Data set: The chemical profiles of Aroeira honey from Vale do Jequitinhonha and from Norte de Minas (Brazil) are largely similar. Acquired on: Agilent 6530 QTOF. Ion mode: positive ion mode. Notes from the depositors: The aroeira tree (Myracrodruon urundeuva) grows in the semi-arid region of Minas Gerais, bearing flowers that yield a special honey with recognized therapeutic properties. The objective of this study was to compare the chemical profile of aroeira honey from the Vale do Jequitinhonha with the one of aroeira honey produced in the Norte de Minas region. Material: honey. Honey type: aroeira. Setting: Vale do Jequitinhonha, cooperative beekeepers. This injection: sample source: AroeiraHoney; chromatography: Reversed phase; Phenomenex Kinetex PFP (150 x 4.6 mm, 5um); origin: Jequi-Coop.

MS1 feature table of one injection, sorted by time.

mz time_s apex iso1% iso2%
366.168 178 1.2e3 - -
273.063 178 1.1e3 - -
130.050 179 4.1e3 - -
247.079 179 3.5e3 - -
451.142 179 1.7e3 - -
189.013 179 1.5e3 - -
160.099 179 1.5e3 - -
241.030 179 1.4e3 - -
199.020 179 1.3e3 - -
171.113 179 2.5e3 - -
277.091 179 2.0e3 - -
361.112 179 1.5e3 - -
173.030 179 1.3e3 - -
275.994 179 1.2e3 - -
383.084 179 1.0e3 - -
293.054 179 1.0e3 - -
525.136 180 1.4e3 - -
333.116 180 1.3e3 - -
392.289 180 1.1e3 - -
113.963 180 1.5e3 - -
279.158 181 1.7e3 - -
361.074 181 1.7e3 - -
128.951 181 1.5e3 - -
275.127 181 1.2e3 - -
207.029 181 1.1e3 - -
142.994 181 1.0e3 - -
290.161 181 1.5e3 - -
146.090 182 4.2e3 - -
265.024 182 3.9e3 14 -
241.946 182 2.0e3 - -
302.087 182 1.4e3 - -
144.066 183 2.8e3 - -
112.080 183 2.5e3 - -
272.966 183 1.9e3 - -
180.975 183 1.4e3 - -
100.957 183 1.1e3 - -
175.019 183 1.0e3 - -
124.040 183 4.8e3 - -
112.955 183 1.3e3 - -
350.114 183 1.3e3 - -
215.011 183 1.2e3 - -
394.171 183 1.1e3 - -
106.066 184 4.5e3 - -
122.097 184 2.4e3 - -
161.060 184 1.6e3 - -
182.964 184 1.1e3 - -
261.095 184 4.2e3 - -
254.996 184 1.8e3 - -
415.073 184 1.5e3 - -
118.920 185 2.0e3 - -
140.959 185 1.6e3 - -
316.995 186 2.9e3 - -
172.061 186 2.2e3 - -
112.077 186 2.0e3 - -
272.069 186 1.2e3 - -
277.090 186 1.1e3 - -
128.107 186 3.6e3 - -
298.116 186 3.1e3 - -
109.051 186 2.0e3 - -
138.966 186 1.1e3 - -
331.059 186 1.1e3 - -
156.102 187 4.8e3 - -
174.113 187 3.8e3 - -
673.216 187 2.3e3 29 -
125.071 187 2.0e3 - -
274.163 187 1.5e3 - -
217.071 187 1.4e3 - -
479.046 187 1.3e3 - -
382.141 187 1.2e3 - -
332.136 187 1.2e3 - -
161.064 187 2.9e3 - -
168.066 187 2.1e3 - -
249.044 187 1.7e3 - -
242.064 187 1.7e3 - -
160.098 187 1.3e3 - -
332.967 187 1.3e3 - -
110.097 187 1.2e3 - -
114.065 187 1.1e3 - -
219.047 188 1.5e3 - -
292.144 188 1.1e3 - -
146.086 188 1.5e3 - -
290.096 188 1.4e3 - -
286.090 188 1.3e3 - -
114.092 188 1.3e3 - -
241.029 189 1.4e3 - -
303.123 189 1.3e3 - -
212.926 189 1.2e3 - -
170.081 189 1.2e3 - -
144.981 189 1.9e3 - -
140.961 189 1.6e3 - -
239.019 189 1.2e3 - -
100.933 190 1.9e3 - -
279.161 190 1.4e3 - -
100.956 190 1.1e3 - -
415.077 190 1.3e3 - -
241.026 190 1.3e3 - -
125.023 190 1.2e3 - -
196.953 190 1.1e3 - -
805.257 191 2.7e3 45 -
216.980 191 2.5e3 - -
236.096 191 1.4e3 - -
259.082 191 1.4e3 - -
142.123 191 1.0e3 - -
204.122 191 2.2e3 - -
245.121 191 1.7e3 - -
180.976 191 1.6e3 - -
198.969 191 1.4e3 - -
290.092 191 1.1e3 - -
204.124 192 3.1e3 - -
292.149 192 1.9e3 - -
146.081 192 1.5e3 - -
152.984 192 1.8e3 - -
185.042 192 1.6e3 - -
249.046 192 1.4e3 - -
305.119 192 1.2e3 - -
345.068 193 1.5e3 - -
246.133 193 2.8e3 - -
120.954 193 1.7e3 - -
182.995 193 1.4e3 - -
122.097 194 3.2e3 - -
109.943 194 1.7e3 - -
138.092 194 1.7e3 - -
107.069 194 1.3e3 - -
113.060 194 1.2e3 - -
150.027 194 4.7e3 - -
359.096 194 1.3e3 - -
315.157 195 2.0e3 - -
142.993 195 1.9e3 - -
179.070 195 1.2e3 - -
329.171 195 2.4e3 - -
297.241 195 1.9e3 - -
174.990 195 1.6e3 - -
273.184 195 1.4e3 - -
305.087 195 1.3e3 - -
255.269 195 1.2e3 - -
271.264 195 1.2e3 - -
203.098 195 1.2e3 - -
164.984 195 1.1e3 - -
128.986 196 1.8e3 - -
254.996 196 1.4e3 - -
114.969 196 1.3e3 - -
234.993 196 1.2e3 - -
943.992 196 1.1e3 - -
217.122 196 1.1e3 - -
290.122 196 1.1e3 - -
156.102 196 3.1e3 20 -
415.073 196 1.4e3 - -
280.995 196 1.1e3 - -
150.054 197 1.1e3 - -
291.038 197 1.1e3 - -
100.957 198 1.3e3 - -
304.071 198 1.1e3 - -
345.061 198 3.2e3 - -
321.116 198 2.3e3 - -
180.974 198 1.6e3 - -
377.105 198 1.4e3 - -
305.123 198 1.2e3 - -
239.019 198 1.2e3 - -
259.080 199 3.3e3 - -
353.303 199 1.5e3 - -
332.966 199 1.2e3 - -
382.148 199 1.1e3 - -
126.092 199 2.7e3 - -
142.087 199 2.1e3 - -
230.104 199 1.4e3 - -
116.930 200 1.1e3 - -
392.290 200 1.1e3 - -
106.065 200 4.6e3 - -
138.964 200 2.4e3 - -
184.097 200 1.6e3 - -
238.144 200 1.4e3 - -
145.009 200 1.3e3 - -
206.140 201 1.7e3 - -
112.992 201 1.2e3 - -
170.118 201 1.2e3 - -
143.019 201 1.0e3 - -
160.133 201 4.0e3 - -
243.085 201 1.4e3 - -
381.080 201 1.3e3 - -
292.145 202 4.2e3 - -
331.099 202 3.2e3 - -
140.107 202 3.1e3 - -
361.075 202 2.5e3 - -
186.112 202 2.4e3 - -
424.182 202 2.4e3 - -
140.987 202 2.1e3 - -
270.098 202 2.0e3 - -
382.140 202 2.0e3 - -
252.110 202 1.7e3 - -
188.130 202 1.2e3 - -
377.067 202 1.1e3 - -
437.127 202 4.8e3 - -
393.137 202 4.1e3 - -
130.087 202 3.8e3 - -
142.050 202 3.5e3 - -
360.166 202 3.0e3 - -
182.081 202 2.9e3 - -
186.113 202 2.8e3 - -
491.138 202 2.7e3 - -
210.077 202 2.6e3 - -
